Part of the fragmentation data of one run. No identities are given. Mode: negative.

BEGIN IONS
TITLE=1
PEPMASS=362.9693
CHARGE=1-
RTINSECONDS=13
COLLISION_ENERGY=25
115.1365 23
118.9924 103
168.9893 293
202.0387 45
202.0435 34
202.0788 999
202.1012 114
202.1131 38
202.8885 29
202.9288 23
318.9799 468
319.9839 23
326.8669 21
END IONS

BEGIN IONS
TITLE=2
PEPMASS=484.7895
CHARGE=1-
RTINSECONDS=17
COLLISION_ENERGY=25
146.9385 63
190.9284 49
202.0387 35
202.0430 34
202.0788 999
202.1012 88
202.1078 43
202.1134 29
END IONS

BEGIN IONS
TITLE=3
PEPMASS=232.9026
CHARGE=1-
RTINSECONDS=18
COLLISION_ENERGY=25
106.9432 34
160.9177 59
202.0499 76
202.0788 999
202.1013 93
202.1141 45
END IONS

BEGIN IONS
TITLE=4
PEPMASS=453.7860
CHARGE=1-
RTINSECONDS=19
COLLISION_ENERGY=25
202.0310 31
202.0433 45
202.0788 999
202.1012 93
202.1079 54
202.8875 30
217.8605 41
235.8721 25
263.8662 24
307.8560 43
END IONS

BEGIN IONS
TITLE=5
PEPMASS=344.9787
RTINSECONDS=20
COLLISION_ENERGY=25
202.0504 73
202.0788 999
202.1011 113
202.1078 42
END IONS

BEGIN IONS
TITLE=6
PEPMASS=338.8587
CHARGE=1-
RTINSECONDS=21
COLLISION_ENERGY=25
102.9485 78
146.9385 132
190.9286 50
202.0387 31
202.0431 24
202.0788 999
202.1012 90
202.1074 51
END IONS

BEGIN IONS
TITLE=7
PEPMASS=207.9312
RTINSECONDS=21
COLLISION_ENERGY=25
101.9407 41
117.9358 22
145.9305 34
150.9391 28
202.0316 33
202.0788 999
202.1011 98
202.1139 29
202.8880 26
END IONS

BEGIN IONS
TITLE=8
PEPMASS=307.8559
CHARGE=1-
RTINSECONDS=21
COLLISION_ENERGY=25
101.9406 40
145.9307 56
173.8709 69
189.8658 52
191.8813 23
202.0504 62
202.0788 999
202.1011 98
202.1074 40
202.1136 25
202.8878 21
217.8607 161
235.8713 68
263.8661 41
END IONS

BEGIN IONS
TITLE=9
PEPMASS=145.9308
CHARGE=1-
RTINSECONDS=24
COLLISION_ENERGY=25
70.9573 478
71.0065 505
83.0498 617
101.0605 999
END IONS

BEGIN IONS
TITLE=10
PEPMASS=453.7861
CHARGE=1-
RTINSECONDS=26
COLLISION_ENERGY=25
202.0501 69
202.0788 999
202.1011 92
202.1074 40
202.1135 33
202.8885 21
217.8606 37
235.8713 20
307.8568 32
END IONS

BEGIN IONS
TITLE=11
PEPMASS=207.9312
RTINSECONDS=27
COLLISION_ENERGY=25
101.9406 41
117.9356 24
145.9308 33
202.0432 40
202.0788 999
202.1011 94
202.1075 52
202.8868 31
END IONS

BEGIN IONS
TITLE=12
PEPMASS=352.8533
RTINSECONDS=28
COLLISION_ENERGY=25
102.9484 27
146.9385 58
174.8786 34
202.0501 78
202.0788 999
202.1011 90
202.1075 42
202.1134 29
218.8689 21
END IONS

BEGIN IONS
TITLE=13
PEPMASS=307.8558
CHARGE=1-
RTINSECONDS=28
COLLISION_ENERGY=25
101.9406 32
145.9307 49
173.8707 46
189.8656 61
191.8811 24
202.0788 999
202.1012 99
202.1138 31
217.8608 154
235.8712 64
263.8665 43
END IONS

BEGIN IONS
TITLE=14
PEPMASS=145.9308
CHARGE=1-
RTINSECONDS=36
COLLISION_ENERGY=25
56.4287 631
62.5357 605
70.7132 744
76.5927 602
78.2540 538
78.4494 622
80.5883 661
81.5013 832
83.0499 842
95.5151 591
101.0606 999
129.2118 732
144.0100 624
END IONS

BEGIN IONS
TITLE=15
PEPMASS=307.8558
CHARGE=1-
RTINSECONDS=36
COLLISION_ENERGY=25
101.9406 38
145.9307 78
173.8707 50
189.8656 74
202.0438 61
202.0788 999
202.1013 90
202.1074 52
202.8877 20
217.8607 168
235.8714 81
263.8665 41
END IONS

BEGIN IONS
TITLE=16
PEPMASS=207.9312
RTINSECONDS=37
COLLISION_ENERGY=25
101.9407 49
117.9358 30
145.9308 46
150.9379 27
202.0499 85
202.0788 999
202.1011 93
202.1147 31
202.8887 25
END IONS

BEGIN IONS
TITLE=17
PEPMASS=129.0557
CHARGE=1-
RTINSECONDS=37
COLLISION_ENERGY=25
54.2379 257
64.8282 255
76.6936 228
101.7196 259
102.2402 235
106.7744 237
112.5219 232
129.0554 999
END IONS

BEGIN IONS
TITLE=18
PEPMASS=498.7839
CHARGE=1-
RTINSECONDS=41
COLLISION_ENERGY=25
146.9384 47
190.9286 34
202.0502 69
202.0788 999
202.1012 103
202.1079 43
202.1134 30
202.8878 29
352.8531 22
END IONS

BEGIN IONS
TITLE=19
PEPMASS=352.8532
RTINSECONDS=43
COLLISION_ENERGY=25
102.9485 41
146.9384 80
174.8787 24
190.9288 25
202.0383 24
202.0433 38
202.0788 999
202.1010 96
202.1078 43
202.8883 39
218.8686 34
236.8795 26
280.8690 21
END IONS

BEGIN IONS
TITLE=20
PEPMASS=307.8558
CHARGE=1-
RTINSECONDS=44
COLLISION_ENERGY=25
101.9407 44
145.8755 25
145.9306 64
150.9375 20
173.8707 128
189.8658 59
202.0505 60
202.0788 999
202.1010 92
202.1075 42
202.1135 26
217.8607 226
235.8714 21
263.8662 45
END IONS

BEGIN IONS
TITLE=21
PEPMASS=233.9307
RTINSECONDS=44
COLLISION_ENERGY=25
99.9453 61
143.9353 43
150.9384 25
160.9185 32
201.0709 21
202.0433 53
202.0788 999
202.1012 96
202.1074 54
202.8882 24
END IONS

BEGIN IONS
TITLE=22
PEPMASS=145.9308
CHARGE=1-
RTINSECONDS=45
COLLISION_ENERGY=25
83.0500 999
109.9414 458
123.1321 452
142.0621 450
END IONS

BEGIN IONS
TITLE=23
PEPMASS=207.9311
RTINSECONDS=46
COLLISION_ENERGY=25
87.9251 26
101.9407 61
117.9356 36
145.9308 62
202.0788 999
202.1011 98
202.1075 51
202.8872 33
END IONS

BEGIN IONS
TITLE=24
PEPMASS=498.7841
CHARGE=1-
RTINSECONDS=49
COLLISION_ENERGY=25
146.9385 60
190.9285 53
202.0320 26
202.0435 73
202.0788 999
202.1012 95
202.1076 68
202.8877 24
352.8532 36
END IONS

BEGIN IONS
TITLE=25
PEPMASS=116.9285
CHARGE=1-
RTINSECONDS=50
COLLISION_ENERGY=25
71.0498 13
73.0291 112
99.0084 11
99.9255 504
116.9282 999
END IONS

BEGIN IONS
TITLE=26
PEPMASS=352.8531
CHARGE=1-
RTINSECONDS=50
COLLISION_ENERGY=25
102.9485 57
146.9385 86
174.8787 51
190.9286 29
201.0714 25
202.0387 23
202.0431 34
202.0788 999
202.1011 93
202.1080 57
202.8863 38
218.8686 42
262.8585 22
END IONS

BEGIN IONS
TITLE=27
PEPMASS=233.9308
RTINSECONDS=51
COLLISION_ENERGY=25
99.9453 49
143.9353 43
160.9179 21
202.0500 79
202.0788 999
202.1011 95
202.1136 42
END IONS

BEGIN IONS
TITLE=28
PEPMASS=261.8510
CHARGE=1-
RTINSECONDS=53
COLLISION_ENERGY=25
99.9255 45
173.8712 52
191.8816 41
202.0500 84
202.0788 999
202.1012 95
202.1138 28
END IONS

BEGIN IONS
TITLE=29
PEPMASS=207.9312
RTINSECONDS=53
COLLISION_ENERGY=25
87.9250 26
101.9406 85
117.9356 29
145.9306 79
179.9361 24
202.0788 999
202.1011 109
202.1075 42
202.8890 28
END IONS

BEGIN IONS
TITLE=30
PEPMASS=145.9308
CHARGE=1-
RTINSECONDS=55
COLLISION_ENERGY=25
56.0032 300
83.0498 999
101.0606 704
END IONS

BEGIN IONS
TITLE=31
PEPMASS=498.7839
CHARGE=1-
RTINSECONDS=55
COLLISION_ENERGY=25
102.9484 20
146.9386 52
190.9284 61
202.0788 999
202.1013 100
202.1141 36
202.8896 30
218.8685 26
262.8580 21
352.8544 30
END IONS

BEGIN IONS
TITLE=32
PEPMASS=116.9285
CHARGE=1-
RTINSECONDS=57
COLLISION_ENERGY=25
71.0500 17
72.9015 11
73.0291 126
99.0083 14
99.9255 498
100.9256 130
116.9282 999
END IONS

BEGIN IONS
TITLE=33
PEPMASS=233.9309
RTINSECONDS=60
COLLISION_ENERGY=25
99.9453 51
143.9352 73
160.9177 33
202.0504 83
202.0788 999
202.1011 101
202.1076 30
202.1131 30
202.8874 33
END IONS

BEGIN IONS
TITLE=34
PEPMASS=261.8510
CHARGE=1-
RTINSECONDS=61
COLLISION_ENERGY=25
83.9305 22
99.9255 59
173.8711 57
191.8819 53
202.0500 93
202.0788 999
202.1012 100
202.1137 36
202.8870 26
END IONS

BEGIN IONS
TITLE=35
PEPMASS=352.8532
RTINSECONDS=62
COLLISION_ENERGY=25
102.9485 104
118.9433 27
146.9384 157
174.8786 74
190.9285 46
202.0437 51
202.0788 999
202.1011 103
202.1074 50
202.8882 45
218.8688 85
262.8586 29
END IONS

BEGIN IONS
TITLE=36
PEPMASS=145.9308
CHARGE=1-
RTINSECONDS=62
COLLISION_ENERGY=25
53.9266 518
62.9774 556
83.0500 746
101.0606 999
END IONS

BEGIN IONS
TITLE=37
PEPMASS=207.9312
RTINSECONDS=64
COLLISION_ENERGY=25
87.9249 33
101.9407 95
106.9433 40
117.9355 47
145.9306 79
202.0497 105
202.0788 999
202.1013 109
202.1143 40
202.8871 21
END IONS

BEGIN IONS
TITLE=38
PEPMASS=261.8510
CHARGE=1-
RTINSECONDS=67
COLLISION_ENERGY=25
83.9306 30
99.9255 63
173.8711 91
191.8819 60
201.0700 21
202.0499 81
202.0788 999
202.1010 99
202.1140 27
END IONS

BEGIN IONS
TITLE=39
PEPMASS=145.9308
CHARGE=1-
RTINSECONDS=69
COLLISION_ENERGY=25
62.9452 424
101.0604 999
118.8934 420
END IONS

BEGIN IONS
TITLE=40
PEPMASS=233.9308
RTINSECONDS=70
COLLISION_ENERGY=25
99.9453 68
143.9352 54
160.9177 36
202.0500 89
202.0788 999
202.1011 103
202.1139 32
END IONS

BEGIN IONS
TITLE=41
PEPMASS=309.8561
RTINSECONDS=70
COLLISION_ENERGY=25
147.8763 23
202.0788 999
202.1011 107
202.1074 43
202.8879 20
END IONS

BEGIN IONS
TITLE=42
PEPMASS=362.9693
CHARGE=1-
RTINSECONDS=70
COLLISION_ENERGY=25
118.9923 37
168.9893 104
202.0498 76
202.0788 999
202.1011 92
202.1139 23
202.8877 27
318.9799 96
END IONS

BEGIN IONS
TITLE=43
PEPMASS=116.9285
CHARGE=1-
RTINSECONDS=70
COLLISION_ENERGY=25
71.0498 13
73.0291 88
99.9255 490
116.9282 999
END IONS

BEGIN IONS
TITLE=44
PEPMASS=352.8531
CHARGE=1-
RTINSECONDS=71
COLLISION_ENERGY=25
102.9485 111
118.9435 29
146.9385 165
174.8786 86
190.9285 51
202.0500 81
202.0788 999
202.1010 100
202.1136 28
218.8685 69
236.8790 35
280.8687 25
END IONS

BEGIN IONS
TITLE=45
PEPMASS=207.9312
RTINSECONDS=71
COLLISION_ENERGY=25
73.9457 25
87.9251 28
101.9407 111
117.9356 46
145.9307 83
150.9384 26
179.9363 28
202.0500 85
202.0788 999
202.1012 103
202.1074 34
202.1135 34
202.8881 33
END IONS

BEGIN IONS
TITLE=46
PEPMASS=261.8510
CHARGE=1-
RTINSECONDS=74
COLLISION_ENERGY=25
99.9254 69
173.8712 78
191.8820 77
202.0386 27
202.0431 32
202.0788 999
202.1012 75
202.1078 56
202.1133 21
202.8885 36
END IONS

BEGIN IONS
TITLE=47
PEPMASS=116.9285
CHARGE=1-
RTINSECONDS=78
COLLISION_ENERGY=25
73.0291 108
99.9255 514
100.9256 122
116.9282 999
END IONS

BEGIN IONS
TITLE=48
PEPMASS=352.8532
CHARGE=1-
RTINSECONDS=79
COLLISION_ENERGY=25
102.9485 102
118.9434 43
146.9385 155
150.9391 21
174.8786 87
190.9285 49
202.0441 41
202.0504 68
202.0788 999
202.1010 109
202.1075 41
218.8685 91
262.8588 42
END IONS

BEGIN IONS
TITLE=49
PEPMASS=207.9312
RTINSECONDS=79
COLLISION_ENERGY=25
87.9250 33
101.9406 85
106.9434 21
117.9355 43
145.9306 76
162.9827 22
179.9367 29
202.0437 72
202.0504 55
202.0788 999
202.1009 98
202.1075 41
202.1189 21
202.8877 23
END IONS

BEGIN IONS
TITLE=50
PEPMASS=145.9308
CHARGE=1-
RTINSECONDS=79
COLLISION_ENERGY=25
62.9004 536
63.0128 664
83.0499 963
100.9334 999
101.0605 687
126.8670 531
129.1106 675
END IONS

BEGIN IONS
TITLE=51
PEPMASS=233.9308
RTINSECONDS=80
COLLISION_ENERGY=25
99.9452 73
143.9352 62
160.9178 29
202.0442 48
202.0788 999
202.1011 110
202.1074 39
202.1202 21
202.8858 41
END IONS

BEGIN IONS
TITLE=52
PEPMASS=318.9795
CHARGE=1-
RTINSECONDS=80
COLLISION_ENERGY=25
118.9924 122
168.9894 362
202.0437 46
202.0788 999
202.0960 132
202.1006 92
202.1077 65
202.1201 23
318.9798 277
END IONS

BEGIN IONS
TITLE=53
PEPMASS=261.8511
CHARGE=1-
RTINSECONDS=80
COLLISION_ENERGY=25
83.9305 31
99.9255 84
173.8712 124
191.8819 68
202.0444 46
202.0503 67
202.0788 999
202.1010 98
202.8891 22
END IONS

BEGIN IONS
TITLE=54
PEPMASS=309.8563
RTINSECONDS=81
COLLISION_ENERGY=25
202.0444 35
202.0500 78
202.0788 999
202.1010 95
202.1074 42
202.1194 20
END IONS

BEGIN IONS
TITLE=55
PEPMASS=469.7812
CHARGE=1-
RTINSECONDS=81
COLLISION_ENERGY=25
202.0788 999
202.1012 100
202.1073 42
202.1137 20
217.8606 24
291.8068 34
END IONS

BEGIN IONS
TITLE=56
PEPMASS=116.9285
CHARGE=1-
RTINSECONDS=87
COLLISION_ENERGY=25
73.0291 77
99.9255 515
116.9282 999
END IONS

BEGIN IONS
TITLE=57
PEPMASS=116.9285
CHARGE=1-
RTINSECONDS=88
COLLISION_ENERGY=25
73.0291 78
99.9255 508
100.9256 98
116.9282 999
END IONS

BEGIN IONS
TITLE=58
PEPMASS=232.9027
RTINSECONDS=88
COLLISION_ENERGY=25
143.9152 26
160.9176 62
202.0788 999
202.1014 101
202.1135 35
202.8879 40
END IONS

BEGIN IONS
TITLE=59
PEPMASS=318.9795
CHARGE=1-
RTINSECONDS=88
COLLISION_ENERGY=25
118.9924 132
168.9893 367
202.0388 30
202.0788 999
202.0961 129
202.1008 89
202.1077 55
202.1134 35
202.8880 26
318.9797 260
END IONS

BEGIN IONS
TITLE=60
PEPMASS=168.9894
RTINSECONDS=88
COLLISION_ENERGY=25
82.9274 44
133.1410 48
150.9348 50
150.9408 71
168.9893 999
END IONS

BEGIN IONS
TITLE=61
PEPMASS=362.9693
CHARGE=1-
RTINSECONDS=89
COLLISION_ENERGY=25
118.9925 22
168.9893 140
202.0433 47
202.0788 999
202.1011 101
202.1080 44
318.9800 114
END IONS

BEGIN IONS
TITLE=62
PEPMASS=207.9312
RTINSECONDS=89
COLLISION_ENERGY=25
73.9458 20
87.9250 28
101.9407 121
117.9357 56
145.9306 86
150.9393 23
202.0382 37
202.0500 82
202.0788 999
202.1011 103
202.1075 31
202.1137 39
END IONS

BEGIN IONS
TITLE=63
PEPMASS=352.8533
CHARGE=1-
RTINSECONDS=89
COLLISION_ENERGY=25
102.9485 90
118.9435 28
146.9385 150
174.8787 79
190.9283 47
201.0710 21
202.0500 75
202.0788 999
202.1011 109
202.1074 34
202.1136 32
202.8874 37
218.8685 100
262.8586 36
END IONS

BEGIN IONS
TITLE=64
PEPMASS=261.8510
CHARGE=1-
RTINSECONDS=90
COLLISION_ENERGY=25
99.9255 67
173.8712 101
191.8818 69
202.0310 35
202.0501 99
202.0788 999
202.1012 105
202.1075 29
202.1136 38
202.8883 38
END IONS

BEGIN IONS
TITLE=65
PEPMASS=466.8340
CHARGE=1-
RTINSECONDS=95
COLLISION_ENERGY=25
130.9835 22
158.9785 47
202.0442 64
202.0497 61
202.0788 999
202.1013 103
202.1073 55
202.8873 31
END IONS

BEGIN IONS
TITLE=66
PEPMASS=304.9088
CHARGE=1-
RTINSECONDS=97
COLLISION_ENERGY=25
102.9485 33
102.9884 25
130.9834 150
146.9385 56
158.9784 197
174.9563 37
202.0502 78
202.0788 999
202.1011 99
202.1075 33
202.1136 38
248.9197 21
END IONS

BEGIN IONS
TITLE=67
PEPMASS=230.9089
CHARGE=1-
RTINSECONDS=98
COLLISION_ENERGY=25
116.9282 337
156.9081 47
184.9034 69
202.0504 72
202.0788 999
202.1011 97
202.1075 44
202.8878 39
END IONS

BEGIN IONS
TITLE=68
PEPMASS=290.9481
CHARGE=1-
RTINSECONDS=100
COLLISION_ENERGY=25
128.9678 295
132.9809 22
146.9611 42
160.9761 33
174.9559 74
200.9528 144
202.0443 57
202.0505 61
202.0788 999
202.1011 104
202.1075 35
202.8877 40
END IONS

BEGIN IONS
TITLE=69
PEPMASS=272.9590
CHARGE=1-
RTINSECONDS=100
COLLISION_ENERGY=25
102.9884 83
130.9835 709
131.9843 41
158.9785 999
159.9796 52
202.0788 496
202.1012 59
202.1075 34
216.9688 30
272.9593 43
END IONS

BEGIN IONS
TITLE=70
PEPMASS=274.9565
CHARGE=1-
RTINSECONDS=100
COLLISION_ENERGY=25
102.9885 21
130.9835 281
131.9844 92
132.9810 180
158.9785 383
159.9796 137
160.9760 267
187.9264 42
202.0788 999
202.1013 112
202.1074 51
202.8893 30
203.9213 29
231.9160 22
274.9568 22
END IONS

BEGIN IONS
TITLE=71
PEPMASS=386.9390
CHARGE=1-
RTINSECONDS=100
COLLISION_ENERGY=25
130.9834 36
158.9785 241
159.9794 29
202.0501 83
202.0788 999
202.1012 91
202.1075 31
202.1138 37
202.8862 31
272.9594 192
273.9607 51
END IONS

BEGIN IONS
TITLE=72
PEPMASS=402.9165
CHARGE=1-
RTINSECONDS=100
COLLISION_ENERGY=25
158.9783 49
174.9560 94
202.0381 29
202.0501 80
202.0788 999
202.1011 103
202.1078 31
202.1137 42
202.8875 32
288.9368 92
289.9387 22
END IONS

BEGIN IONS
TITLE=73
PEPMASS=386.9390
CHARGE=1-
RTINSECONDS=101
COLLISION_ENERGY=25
130.9834 37
158.9784 212
159.9804 25
160.9760 25
202.0433 49
202.0788 999
202.1012 112
202.1074 51
202.8882 21
272.9593 133
273.9600 43
274.9575 35
END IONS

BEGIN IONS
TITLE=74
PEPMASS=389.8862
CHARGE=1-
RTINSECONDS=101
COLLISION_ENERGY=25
158.9784 57
160.9760 29
202.0436 61
202.0788 999
202.1013 100
202.1075 59
202.8882 30
274.9572 32
END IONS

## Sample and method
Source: Homo sapiens
Acquired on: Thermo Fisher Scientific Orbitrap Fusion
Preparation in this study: Milk and stool extracted with ice-cold methanol (stool in methanol:water 1:1, bead-beaten), diluted 1:10; reversed-phase Luna C18 LC, Orbitrap Fusion, positive and negative mode, 120,000 resolution.
Sample: clinical group: maternal vitamin D sufficient (25-D >45 ng/mL); extract: methanol; material: infant stool; vitamin d status: High; sample source: Infant Stool MS Ionization
Project: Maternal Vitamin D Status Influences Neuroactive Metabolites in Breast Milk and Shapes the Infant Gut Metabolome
